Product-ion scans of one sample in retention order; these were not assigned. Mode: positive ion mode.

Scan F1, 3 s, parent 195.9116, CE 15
78.9826	42
96.9610	74
102.1417	46
118.9225	46
120.9556	100
138.9531	76
138.9655	85
144.0093	60
145.9330	41
169.9677	58

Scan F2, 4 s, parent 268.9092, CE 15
112.9020	21
139.8650	21
140.9126	21
152.0093	18
155.8608	30
194.9198	23
210.8804	100
212.8722	20
213.8810	21
228.8883	30

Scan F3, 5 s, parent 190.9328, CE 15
97.9296	37
101.9385	36
117.0721	64
123.9703	28
131.0715	42
132.9048	80
133.9128	62
150.9155	90
151.9167	100
170.8104	26

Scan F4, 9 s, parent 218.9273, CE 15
70.9598	34
131.9160	39
133.9108	100
143.0747	31
148.9174	27
166.0775	27
167.9150	32
168.9261	40
173.9294	30
202.0780	32

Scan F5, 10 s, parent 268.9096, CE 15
56.0692	62
132.9043	62
149.9062	66
190.1261	58
192.8685	85
193.8701	47
210.8780	100
210.8835	76
228.8916	76
261.9694	39

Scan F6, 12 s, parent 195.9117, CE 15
60.8869	50
113.9617	81
114.9024	40
120.9389	37
120.9559	71
138.9473	29
138.9628	100
156.8905	29
156.9613	32
182.1191	29

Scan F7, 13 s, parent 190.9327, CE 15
107.0496	96
113.9533	36
124.1344	100
133.9017	46
141.1873	41
141.9657	32
151.9165	73
152.9021	27
165.9211	27
168.9226	54

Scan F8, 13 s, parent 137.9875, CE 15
96.9616	100

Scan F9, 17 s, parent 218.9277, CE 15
112.9866	44
116.9322	51
132.9021	45
133.9127	100
134.0077	26
151.0397	33
151.9216	88
172.9054	32
173.0745	24
190.0802	33

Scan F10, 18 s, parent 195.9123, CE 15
73.9436	31
75.9719	30
90.9529	31
120.9543	40
138.9637	100
156.9613	31
165.0697	62
173.0802	28
174.8646	31
178.0727	32

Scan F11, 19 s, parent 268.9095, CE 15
90.9845	42
118.9215	58
150.9115	46
168.9219	48
192.8715	75
210.8758	100
228.8877	58
247.9835	90
253.1876	58
257.8470	42

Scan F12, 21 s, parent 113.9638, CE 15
87.6895	100

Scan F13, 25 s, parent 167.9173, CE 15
89.9374	59
110.9768	75
112.9564	61
144.0872	64
149.9085	45
154.0653	100

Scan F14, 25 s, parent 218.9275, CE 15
131.0032	25
132.9007	68
133.9098	85
133.9136	100
140.8662	38
150.9127	45
151.9243	60
156.8586	46
176.9167	32
178.9689	25

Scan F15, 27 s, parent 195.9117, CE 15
111.9715	71
118.9229	56
120.9511	36
138.9635	100
152.0605	37
153.0681	37
156.9634	58
157.9650	51
180.9890	39
184.1134	51

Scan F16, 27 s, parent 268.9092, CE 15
72.9378	45
128.8983	34
150.9092	30
155.8622	56
207.9331	30
210.8789	100
212.8804	69
231.9415	32
232.7610	29
257.1700	33

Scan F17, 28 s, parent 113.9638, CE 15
109.5077	100

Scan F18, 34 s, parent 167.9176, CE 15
98.9394	56
107.8473	100
112.9579	47

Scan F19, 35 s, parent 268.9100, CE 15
110.0597	16
112.9315	16
132.9047	41
155.8600	32
190.1586	13
193.8686	15
207.9741	14
210.1768	18
210.8810	100
259.8711	14

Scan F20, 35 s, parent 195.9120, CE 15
72.9375	64
112.1287	43
113.9633	36
115.9577	44
120.9572	41
132.9962	67
138.9508	45
150.9184	100
154.9090	74

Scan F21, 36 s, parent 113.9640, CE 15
69.1353	100

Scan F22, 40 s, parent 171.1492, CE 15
52.4930	89
54.5471	100
82.1138	29
89.1846	26
90.1387	26
112.1102	36
126.3901	38

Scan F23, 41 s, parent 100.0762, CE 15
75.9769	100
85.0668	13

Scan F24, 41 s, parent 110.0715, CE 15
110.0710	100

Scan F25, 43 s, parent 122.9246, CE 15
78.9681	47
79.0130	66
88.9632	54
89.8740	48
93.9099	100
95.0827	45
104.0911	54
109.0536	51
116.0527	60
118.9174	71

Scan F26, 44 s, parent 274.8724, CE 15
75.9110	25
82.0228	14
102.0932	26
122.9259	56
148.0714	16
153.9855	23
215.0301	33
235.9491	19
246.8260	100
265.1447	40

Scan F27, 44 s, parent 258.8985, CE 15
98.9834	46
104.1041	29
124.9964	12
125.0023	72
128.0681	13
129.9855	15
130.0878	48
138.9725	26
140.0681	19
184.0735	100

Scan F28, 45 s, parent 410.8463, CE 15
140.0634	21
140.0684	100
163.9684	35
163.9735	30
169.9871	36
222.9888	20
231.0187	21
288.9791	20
288.9888	47
299.8076	29

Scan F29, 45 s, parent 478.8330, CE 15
97.0840	6
169.9855	45
185.9596	100
187.9570	11
201.9329	33
203.9298	7
271.9821	7
332.9555	37
337.9207	6
463.9821	5

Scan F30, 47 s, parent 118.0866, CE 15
58.0657	3
59.0725	3
68.0628	3
97.1110	3
105.0874	5
105.0923	7
107.9846	3
109.0675	3
114.9627	3
118.0864	100

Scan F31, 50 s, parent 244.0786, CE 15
66.9674	40
98.9838	51
112.0500	86
113.0559	30
125.0156	33
143.0276	37
153.0144	56
160.1436	100
168.0737	33
169.0652	64

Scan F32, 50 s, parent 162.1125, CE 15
85.0293	100
103.0382	26
136.0649	33
162.1106	91

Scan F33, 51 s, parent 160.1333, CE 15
64.0558	32
84.0579	39
85.9553	34
90.9495	46
101.0622	79
102.0932	32
115.0344	42
134.9203	92
142.0644	30
160.1333	100

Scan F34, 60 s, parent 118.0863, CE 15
58.9818	65
59.0730	14
72.0094	24
92.0246	22
103.0527	15
105.1460	15
111.9598	14
115.1434	26
118.0844	100
118.0896	36

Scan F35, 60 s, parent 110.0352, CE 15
59.6402	100
69.1953	36
70.3005	82
88.0118	47

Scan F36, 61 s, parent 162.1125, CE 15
98.0562	41
103.0421	100
114.9964	66

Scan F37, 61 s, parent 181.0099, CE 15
77.0406	90
91.0539	81
95.0487	62
97.9686	57
98.9010	57
107.0504	57
119.0479	52
122.0654	100
132.9001	48
173.0800	55

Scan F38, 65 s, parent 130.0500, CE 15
84.0431	91
84.0812	78
90.9079	78
112.0385	90
113.9618	100
118.0541	65
118.9388	70

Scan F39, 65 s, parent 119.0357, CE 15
78.0365	30
80.0488	100
80.1116	37
91.0526	25
91.9554	35
96.0463	50
119.0354	45

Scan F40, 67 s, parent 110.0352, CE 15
54.0396	46
58.9829	85
59.9858	91
68.0132	71
69.9677	97
76.0825	80
84.0403	100
84.9759	46
103.9844	40
107.0561	57

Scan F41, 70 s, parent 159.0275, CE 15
81.0470	62
85.0291	100
94.9805	87
137.0676	30
150.9810	68

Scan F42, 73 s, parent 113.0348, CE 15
55.9354	62
95.0231	47
107.0441	62
113.0354	100

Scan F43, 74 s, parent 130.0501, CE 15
118.0547	100

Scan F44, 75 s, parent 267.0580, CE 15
71.0980	45
84.0451	62
116.0158	50
123.0062	62
132.9030	51
150.9118	54
163.8945	48
171.1163	46
185.8824	54
210.8818	100

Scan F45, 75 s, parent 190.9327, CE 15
102.0885	19
105.9573	23
107.0471	20
132.9021	25
136.0604	40
136.0646	100
151.9125	17
158.9445	25
166.0117	25
168.9297	29

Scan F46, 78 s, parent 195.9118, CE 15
110.9745	79
112.9402	76
118.9214	60
120.9534	77
126.9716	100
135.0440	84
136.9332	60
141.0713	100
149.9063	58
156.9777	77

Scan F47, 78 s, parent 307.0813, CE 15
84.0451	6
185.0394	7
209.8727	100
210.8705	10
210.8819	10
211.8799	7
227.8813	31
231.0436	5
245.8920	8
250.8987	24

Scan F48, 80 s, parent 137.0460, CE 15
83.0418	5
92.0264	10
96.0850	10
110.0341	51
113.0377	6
119.0336	32
119.0383	7
137.0459	100

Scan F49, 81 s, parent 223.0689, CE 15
111.9702	21
132.9039	100
149.9068	83
150.9154	23
151.9188	25
151.9224	29
167.9187	63
185.9293	37
201.1414	26
204.1624	19

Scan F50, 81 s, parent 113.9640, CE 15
66.6576	100

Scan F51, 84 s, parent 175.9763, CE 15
72.9378	47
99.0078	81
118.9190	74
118.9237	33
130.0803	65
132.1246	33
148.0800	44
148.9081	100
173.0773	88

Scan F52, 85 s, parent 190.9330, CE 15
70.9414	86
81.9613	77
92.0575	84
113.9618	44
120.0251	100
129.0355	56
132.9172	41
136.0602	60
149.8693	42
150.9168	86

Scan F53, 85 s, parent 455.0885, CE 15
74.0057	75
77.9323	74
84.0447	100
155.0855	76
177.0288	85
199.0715	82
271.9254	84
321.9381	86
354.7635	81
413.2730	77

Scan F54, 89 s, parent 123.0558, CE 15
96.0434	100

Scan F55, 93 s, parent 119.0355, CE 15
65.8329	55
92.0262	37
119.0326	100
119.0377	67

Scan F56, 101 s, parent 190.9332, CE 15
96.9610	34
117.0561	51
132.9027	100
132.9068	49
134.8924	36
134.9457	38
152.8701	37
162.0538	40
173.0770	54
176.8949	42

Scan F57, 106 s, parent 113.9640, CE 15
69.9534	100

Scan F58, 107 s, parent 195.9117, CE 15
72.9350	58
96.9617	58
113.9668	39
118.9207	99
122.9680	42
136.9323	56
136.9896	67
138.9619	100
139.8668	73
167.9186	50

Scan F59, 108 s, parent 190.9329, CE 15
83.0692	18
107.0493	66
128.0393	29
129.0608	37
132.0694	21
132.9020	38
134.8967	100
169.0468	27
174.9917	31
175.1987	23

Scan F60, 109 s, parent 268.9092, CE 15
119.0371	25
122.0237	54
132.9056	20
136.0615	100
139.0524	16
150.9165	30
152.9061	26
210.8836	25
212.2668	13
212.8774	13

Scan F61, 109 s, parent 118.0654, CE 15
77.0398	23
77.0665	19
90.0452	100
90.0493	34
91.0557	30
118.0673	48

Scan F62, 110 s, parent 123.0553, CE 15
80.0477	25
123.0546	100

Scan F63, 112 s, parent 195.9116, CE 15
108.9509	34
119.1495	36
130.9021	71
138.9508	57
138.9637	100
140.9490	27
165.0690	31
168.0833	66
173.0798	33
182.0728	39

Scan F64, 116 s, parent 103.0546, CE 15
50.9686	39
55.0687	22
59.9469	18
61.0233	40
63.0453	19
77.0382	37
87.0683	17
99.9265	23
100.9765	40
103.0542	100

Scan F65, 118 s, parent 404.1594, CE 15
148.0079	13
164.0017	17
165.0074	12
191.9972	19
192.0572	20
207.0791	36
301.0974	27
317.0922	100
318.0915	17
319.0864	8

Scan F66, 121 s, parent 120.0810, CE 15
77.0389	100
107.0737	74

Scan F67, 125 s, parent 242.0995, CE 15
56.0138	73
68.0519	59
99.0271	56
110.0836	56
120.9728	75
127.9924	75
155.0724	75
182.0853	60
185.9720	100
188.8619	98

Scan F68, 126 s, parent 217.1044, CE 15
81.9608	74
112.0713	78
131.0719	100
136.9333	76
138.0541	76
141.0212	80
142.9981	65
148.0260	89
151.0235	96
173.1073	67

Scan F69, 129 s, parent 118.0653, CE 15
74.9675	100

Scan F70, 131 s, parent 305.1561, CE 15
105.0705	1
185.0348	1
185.8799	1
207.8766	2
209.8724	2
210.8793	1
224.7554	1
227.8843	1
283.1683	1
305.1554	100

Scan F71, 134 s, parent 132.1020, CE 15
74.9373	48
106.0646	100
117.9583	40
118.0439	48
118.0550	55

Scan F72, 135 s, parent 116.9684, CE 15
115.0559	100

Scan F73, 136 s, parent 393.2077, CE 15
393.2078	100

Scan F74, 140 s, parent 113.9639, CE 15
51.0728	45
72.0700	37
76.0734	100
80.9692	37
81.0737	29
85.0681	35
87.8725	37
94.9614	47
100.1253	69

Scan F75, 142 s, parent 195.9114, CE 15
50.9248	31
71.9390	37
72.9903	100
103.0549	53
107.0472	33
120.9512	87
138.9637	47
154.0696	69
157.9734	36
159.1044	58

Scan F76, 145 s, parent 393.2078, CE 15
53.9793	3
119.0678	4
136.0013	2
204.1154	2
217.7756	5
237.2781	3
251.1279	3
358.7130	3
365.9297	3
393.2074	100

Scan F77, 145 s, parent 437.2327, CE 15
70.0642	1
136.0758	1
190.0022	1
199.0050	1
296.0103	1
299.9349	1
341.7664	1
362.0607	1
421.1873	1
437.2340	100

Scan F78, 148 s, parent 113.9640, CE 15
79.9436	97
85.0056	56
91.0062	100
102.9867	68

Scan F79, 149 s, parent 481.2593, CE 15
253.0891	1
380.1042	1
425.8025	1
437.2306	1
440.2520	1
481.2587	100

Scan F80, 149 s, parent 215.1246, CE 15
96.0288	81
101.9407	58
116.9325	84
117.0696	56
118.9186	100
156.0804	63
156.8917	63
159.1163	67
171.9778	67
213.2517	60

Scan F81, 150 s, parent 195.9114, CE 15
109.0534	46
114.9651	88
115.9397	53
116.9250	44
117.9329	100
135.0803	56
138.9503	74
150.0485	65
170.1028	85
181.0054	59

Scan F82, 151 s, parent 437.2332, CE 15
71.9501	3
110.9386	3
151.8369	4
168.8480	3
194.2318	4
272.8547	4
273.7559	4
363.7661	3
386.4000	4
437.2337	100

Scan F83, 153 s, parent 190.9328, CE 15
81.0699	50
93.0595	59
97.9341	34
107.9626	55
128.9204	100
132.9046	93
145.8725	55
155.8829	36
171.1361	50

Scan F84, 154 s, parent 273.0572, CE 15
101.9739	54
126.9472	77
148.9103	50
148.9929	100
156.8600	94
165.9231	53
171.8555	45
180.9192	76
185.0103	100
215.0908	46

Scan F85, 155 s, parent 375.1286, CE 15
177.0493	31
202.1079	27
209.0708	30
220.9433	27
242.0743	27
243.0833	28
243.0883	100
244.0923	60
248.8271	25
375.1246	31

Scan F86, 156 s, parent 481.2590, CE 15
481.2587	100

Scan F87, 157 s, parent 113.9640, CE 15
61.9654	66
90.8214	87
96.0091	100

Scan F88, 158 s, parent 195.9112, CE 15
71.9296	46
72.9389	43
96.9598	29
110.9747	48
113.9667	100
120.9535	66
140.8921	32
157.1003	31
174.9741	39
192.9292	41

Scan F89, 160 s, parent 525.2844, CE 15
202.1813	1
519.8286	1
525.2849	100

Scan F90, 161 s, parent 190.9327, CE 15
76.9465	23
100.9348	26
101.9297	21
107.0503	43
108.9828	23
131.8987	28
132.9055	100
132.9093	22
144.9603	38
165.0078	46

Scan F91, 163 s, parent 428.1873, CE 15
137.0448	100
157.1322	72
205.0226	42
272.8550	69
319.7732	48
335.8376	43
340.2141	66
370.7669	39
386.7633	66
389.1976	85

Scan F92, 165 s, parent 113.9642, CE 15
61.0164	57
70.0135	43
97.8756	100
107.1140	33

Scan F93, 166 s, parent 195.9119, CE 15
72.9369	47
74.9309	97
87.0445	56
96.9605	56
113.9655	100
120.9517	88
133.9827	44
170.0149	44

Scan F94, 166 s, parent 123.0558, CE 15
68.0249	65
80.0495	51
96.0437	57
108.1266	57
123.0537	100

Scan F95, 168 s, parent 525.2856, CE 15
187.8181	1
289.8817	1
428.0600	1
429.3204	1
438.5189	1
525.2852	100

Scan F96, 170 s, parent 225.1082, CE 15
58.9207	33
118.0646	34
132.9036	88
149.9066	76
150.9137	31
157.8910	53
167.9176	100
168.9237	50
190.9339	32
210.2268	29

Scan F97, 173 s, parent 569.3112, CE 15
105.0696	1
229.1189	1
266.8319	1
344.1355	1
434.8283	1
466.9466	1
535.1678	1
562.1686	1
563.1223	1
569.3101	100

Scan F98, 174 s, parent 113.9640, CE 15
81.6698	100

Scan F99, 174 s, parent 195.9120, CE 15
72.9379	100
83.0621	35
96.9596	22
104.9595	19
113.9626	25
114.9646	26
127.9296	34
137.0473	32
146.0612	45

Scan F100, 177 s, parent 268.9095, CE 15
132.9087	48
155.8613	56
158.8870	65
162.8130	61
178.9807	69
180.9265	76
181.2275	72
198.9256	52
210.8871	100
211.0971	69

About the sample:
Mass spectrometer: Waters SYNAPT G2-S
